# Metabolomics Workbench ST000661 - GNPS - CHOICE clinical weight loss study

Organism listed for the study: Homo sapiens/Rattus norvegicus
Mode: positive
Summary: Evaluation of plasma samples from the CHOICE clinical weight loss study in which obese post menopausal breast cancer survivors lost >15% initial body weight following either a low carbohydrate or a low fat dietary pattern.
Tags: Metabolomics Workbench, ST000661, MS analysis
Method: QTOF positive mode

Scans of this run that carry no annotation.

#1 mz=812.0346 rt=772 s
441.989 = 122;
515.902 = 43;
575.956 = 33;
618.005 = 1000;
812.035 = 240

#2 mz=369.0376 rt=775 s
116.967 = 285;
128.971 = 37;
134.977 = 34;
157.004 = 36;
193.018 = 251;
195.034 = 358;
326.996 = 445;
351.023 = 190;
351.047 = 81;
369.037 = 1000

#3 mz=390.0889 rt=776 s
116.969 = 469;
117.972 = 160;
134.979 = 65;
195.036 = 1000;
196.039 = 972;
372.058 = 393

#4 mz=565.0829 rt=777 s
116.969 = 41;
195.035 = 267;
268.949 = 41;
310.997 = 63;
329.007 = 148;
353.044 = 35;
371.054 = 1000;
565.085 = 84

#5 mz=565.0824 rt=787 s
116.968 = 42;
195.036 = 279;
268.950 = 34;
310.997 = 58;
329.007 = 130;
353.043 = 31;
371.054 = 1000;
565.082 = 75

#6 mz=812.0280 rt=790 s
441.987 = 103;
515.900 = 67;
618.007 = 1000;
812.031 = 301

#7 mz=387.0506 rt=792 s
114.957 = 30;
116.968 = 345;
128.968 = 31;
157.000 = 95;
175.009 = 43;
193.021 = 254;
195.036 = 1000;
308.978 = 41;
369.038 = 287;
387.049 = 61

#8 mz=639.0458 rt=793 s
116.970 = 225;
134.979 = 35;
195.035 = 1000;
371.041 = 39;
371.058 = 176;
389.065 = 160;
445.011 = 86;
445.026 = 64;
454.738 = 65;
602.902 = 50;
612.038 = 151;
639.044 = 193

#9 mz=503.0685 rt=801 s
59.066 = 187;
116.968 = 214;
134.983 = 149;
195.037 = 1000;
253.086 = 295;
309.039 = 449;
380.877 = 100;
398.862 = 77;
420.964 = 184;
442.853 = 81;
476.049 = 112;
484.887 = 84;
503.068 = 315

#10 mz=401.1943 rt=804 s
194.925 = 67;
195.033 = 34;
195.878 = 51;
232.985 = 147;
236.946 = 56;
272.973 = 60;
276.104 = 40;
289.069 = 72;
296.876 = 62;
296.951 = 135;
296.996 = 41;
299.916 = 83;
301.141 = 104;
315.921 = 64;
319.001 = 86;
341.092 = 311;
382.920 = 47;
401.194 = 1000

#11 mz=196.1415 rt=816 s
88.938 = 178;
89.941 = 37;
92.933 = 39;
113.951 = 84;
114.953 = 66;
115.956 = 55;
116.969 = 1000;
117.972 = 991;
134.979 = 57;
135.982 = 60;
154.977 = 105;
196.144 = 34
